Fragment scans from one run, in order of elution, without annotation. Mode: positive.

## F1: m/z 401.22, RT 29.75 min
175.142	4
233.112	6
257.235	4
271.218	4
275.340	4
289.174	6
311.284	10
345.188	90
346.206	6
355.388	8
365.328	41
383.364	100
384.399	10

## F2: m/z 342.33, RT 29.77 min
81.081	6
96.129	4
109.140	4
268.280	17
282.350	9
286.309	25
314.387	44
324.344	100
325.337	9

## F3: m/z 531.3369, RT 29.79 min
213.030	5
307.108	5
363.165	30
419.196	100
475.257	29

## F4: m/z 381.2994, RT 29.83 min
95.114	4
109.093	9
123.089	14
137.158	8
151.135	11
165.136	8
179.206	6
193.071	5
195.248	6
219.257	4
223.261	5
251.225	5
265.173	6
279.315	5
293.259	5
295.339	6
307.317	4
323.330	4
324.361	5
325.351	17
335.305	15
345.328	22
363.344	100

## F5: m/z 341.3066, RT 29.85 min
81.090	22
83.088	14
85.044	6
95.110	33
97.083	31
109.083	25
111.117	20
123.124	19
137.139	12
151.089	7
155.121	6
165.203	5
170.217	5
228.155	9
249.299	15
267.243	55
285.265	100
323.282	37

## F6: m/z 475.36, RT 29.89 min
418.245	4
419.215	23
458.325	100

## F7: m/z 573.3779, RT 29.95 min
102.127	70
122.116	21
151.148	29
154.110	24
204.101	59
220.132	32
254.305	25
286.309	51
287.313	95
461.345	100

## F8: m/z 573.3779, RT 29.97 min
202.058	10
203.230	5
287.333	8
322.329	5
461.442	11
513.581	8
514.959	8
517.236	8
527.380	6
537.601	4
555.353	100
556.485	13
564.248	9

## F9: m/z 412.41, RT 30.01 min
301.248	14
349.238	4
352.340	5
355.265	6
356.273	25
357.389	9
366.435	7
377.431	5
384.431	4
394.387	59
395.385	100
412.409	47

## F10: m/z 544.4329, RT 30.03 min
227.173	9
278.229	4
299.140	8
307.177	6
309.219	8
329.136	6
355.316	8
383.256	4
390.383	10
391.348	10
411.342	5
431.340	16
432.352	12
439.402	8
457.273	11
459.554	4
467.237	5
481.236	5
484.522	5
487.242	28
488.239	100
489.394	15
498.397	8
501.124	8
508.478	15
509.351	21
512.352	8
515.236	5
516.431	5
525.531	6
526.416	90
527.398	39
535.837	5

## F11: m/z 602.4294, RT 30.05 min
227.192	100
228.214	11
265.270	5
341.205	5
585.582	9

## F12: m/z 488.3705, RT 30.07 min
109.100	5
121.101	6
123.080	5
123.116	4
135.080	15
135.116	7
139.075	5
149.095	16
149.132	8
153.090	5
153.127	5
163.075	7
163.111	5
163.147	14
165.163	9
167.070	5
173.132	4
177.090	11
181.085	8
187.148	9
191.142	19
195.101	4
195.137	12
205.158	51
209.153	24
215.142	12
219.065	5
233.153	100
251.163	97
345.205	16
453.334	9
471.344	5

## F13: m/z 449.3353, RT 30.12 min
109.042	5
123.076	10
151.118	4
165.085	4
291.248	5
389.251	10
391.328	15
393.205	10
413.439	13
421.314	5
431.343	100
432.266	8

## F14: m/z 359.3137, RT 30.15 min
191.134	23
205.164	7
233.157	5
303.278	5
341.314	100
342.325	13

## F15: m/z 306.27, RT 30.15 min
109.100	43
120.971	27
135.080	31
250.062	100
264.049	63
288.267	44

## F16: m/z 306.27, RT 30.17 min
110.093	6
137.115	7
152.194	8
175.203	7
178.170	7
179.170	36
180.103	14
193.098	16
208.213	8
220.081	11
224.755	10
227.014	4
236.287	7
238.039	4
246.161	6
250.166	26
251.061	59
253.177	9
261.313	13
263.223	7
265.142	5
270.193	5
288.276	100
289.199	42

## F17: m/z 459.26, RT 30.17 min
347.139	30
402.225	10
403.199	100
459.260	25

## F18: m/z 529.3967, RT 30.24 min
211.051	9
267.113	21
361.155	8
417.217	100
473.279	100

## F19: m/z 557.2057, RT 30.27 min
183.152	9
339.895	8
501.228	7
538.564	7
539.966	100

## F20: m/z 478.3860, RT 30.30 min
102.128	100
109.101	37
140.040	28
161.829	27
178.970	31
179.147	29
194.967	26
246.857	32
250.252	31
283.261	69
311.293	53
421.439	29
427.141	28
443.180	26
478.379	60

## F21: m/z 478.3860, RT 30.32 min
272.329	5
415.325	6
418.405	6
420.443	5
432.742	7
433.454	5
442.543	6
443.536	8
460.476	70
461.421	100

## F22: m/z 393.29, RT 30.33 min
109.101	15
113.101	30
114.114	20
123.110	11
137.083	6
149.030	75
149.996	62
151.050	62
165.131	10
166.961	17
167.984	15
169.020	12
233.268	7
261.246	10
262.135	10
263.114	17
269.217	5
279.087	15
280.143	60
281.118	90
309.291	5
333.361	5
335.337	26
337.184	7
347.324	4
351.250	8
357.353	12
374.399	5
375.347	100
376.255	73

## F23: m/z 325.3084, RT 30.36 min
95.085	100
97.101	93
99.079	27
107.085	13
109.101	97
111.079	13
111.116	73
112.956	9
121.100	38
123.116	98
125.096	17
125.132	31
135.080	74
135.116	41
137.132	41
149.132	33
151.147	31
153.127	16
153.935	11
163.147	41
165.162	15
173.094	17
177.163	24
181.165	14
205.195	17
269.189	16
282.314	13
289.287	19
293.296	21
297.216	18
307.297	68

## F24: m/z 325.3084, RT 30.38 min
97.136	5
123.163	4
167.182	5
171.142	7
185.144	9
199.164	10
213.192	10
227.199	14
241.187	16
255.245	12
269.186	15
289.276	15
307.302	100

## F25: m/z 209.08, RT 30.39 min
149.010	98
151.087	5
166.989	67
191.035	100

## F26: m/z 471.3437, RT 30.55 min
95.085	27
107.085	23
109.101	75
121.028	13
121.100	32
123.080	12
123.116	56
135.080	28
135.116	23
137.096	13
139.075	31
149.095	29
149.132	18
151.148	34
153.090	39
163.075	15
163.111	15
163.147	84
165.163	92
167.107	13
173.131	15
177.090	17
179.142	15
181.158	23
187.147	26
189.163	13
191.142	38
205.158	90
207.137	26
209.153	100
215.142	18
233.152	91
247.168	30
251.163	47
345.204	17
415.238	20

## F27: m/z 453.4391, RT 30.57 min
95.085	11
97.100	4
121.100	5
123.079	4
123.116	7
126.012	4
135.080	9
138.127	4
149.059	4
149.095	6
149.132	4
166.121	7
173.132	6
191.106	6
191.142	12
205.158	7
210.184	11
227.212	4
233.152	9
270.313	4
417.375	6
418.399	4
435.317	5
435.429	100
436.413	37
453.438	88

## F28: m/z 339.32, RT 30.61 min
81.066	6
95.105	7
97.104	5
109.149	9
123.090	7
149.181	5
151.162	5
225.281	5
265.307	5
283.274	11
303.332	39
321.357	100
322.385	8

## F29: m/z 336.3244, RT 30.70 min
95.085	15
97.101	16
100.075	4
107.085	4
109.101	17
111.116	8
114.091	7
119.085	4
121.100	8
123.116	12
125.132	4
128.106	6
133.101	5
135.116	9
137.132	7
142.122	5
147.116	7
149.132	8
151.147	5
153.127	4
156.138	6
161.132	7
163.147	5
170.153	5
175.148	5
184.169	4
189.163	4
191.179	4
198.185	4
203.179	3
219.210	3
254.247	3
301.288	36
318.314	4
319.298	60
336.325	100

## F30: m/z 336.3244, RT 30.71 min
198.185	4
212.203	4
226.207	5
240.241	4
266.260	5
301.268	35
318.376	8
319.283	100
336.323	24

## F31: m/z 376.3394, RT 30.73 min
123.096	10
125.125	4
127.124	5
151.165	20
152.116	7
157.088	10
236.242	5
265.244	9
293.292	16
302.330	10
313.233	6
314.382	6
316.310	5
318.232	4
319.301	5
320.316	15
321.212	83
332.412	5
341.268	11
358.348	56
359.240	100

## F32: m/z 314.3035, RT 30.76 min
268.298	5
283.262	100
296.330	5

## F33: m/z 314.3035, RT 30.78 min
283.273	100
296.287	12
297.257	15

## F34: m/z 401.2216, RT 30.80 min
289.097	1
345.160	24
383.329	1
401.222	100

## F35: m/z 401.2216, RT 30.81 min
345.187	100
346.200	8
365.338	8
383.364	20

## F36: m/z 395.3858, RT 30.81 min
95.085	44
97.100	59
107.085	4
109.101	100
111.116	65
121.100	8
123.116	74
125.132	27
127.111	18
135.116	9
137.132	51
139.148	7
149.132	27
151.147	68
153.163	4
163.147	8
165.163	25
177.163	9
179.179	10
191.179	26
193.194	14
207.210	5
219.210	4
233.225	10
235.241	6
339.244	8
359.367	4
395.388	12

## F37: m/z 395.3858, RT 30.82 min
83.111	13
95.078	32
97.126	34
109.081	77
111.070	42
123.099	57
125.116	41
127.069	15
137.077	46
139.096	17
149.141	12
151.132	100
153.147	14
163.210	8
165.141	60
177.164	10
179.192	31
191.179	34
193.183	63
207.164	22
221.281	13
233.192	32
235.242	27
249.220	8
251.245	9
253.228	8
275.338	18
289.285	9
293.278	6
317.328	9
333.368	8
335.249	15
339.246	25
351.341	20
359.380	72
377.340	97

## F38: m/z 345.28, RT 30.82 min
121.028	1
149.059	1
173.095	1
177.090	1
201.127	17
209.153	1
219.137	2
243.174	2
289.097	6
345.277	100

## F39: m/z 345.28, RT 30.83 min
149.144	6
173.115	7
177.129	5
201.104	100
205.177	6
217.215	5
219.173	18
233.235	9
243.171	13
251.223	13
289.090	39
327.288	20

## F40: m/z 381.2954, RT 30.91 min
97.112	5
111.112	8
123.140	18
137.133	10
151.158	9
237.165	6
295.313	5
307.356	5
321.351	4
323.341	4
325.288	21
335.363	13
345.357	16
363.335	100
364.344	5

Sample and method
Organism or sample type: Homo sapiens
Mass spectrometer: LTQ Orbitrap Velos
Preparation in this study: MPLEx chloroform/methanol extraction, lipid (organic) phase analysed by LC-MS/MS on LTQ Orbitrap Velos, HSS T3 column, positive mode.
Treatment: mock infection
Time: 0 h
Extract: MPLEx chloroform phase (lipids)
Material: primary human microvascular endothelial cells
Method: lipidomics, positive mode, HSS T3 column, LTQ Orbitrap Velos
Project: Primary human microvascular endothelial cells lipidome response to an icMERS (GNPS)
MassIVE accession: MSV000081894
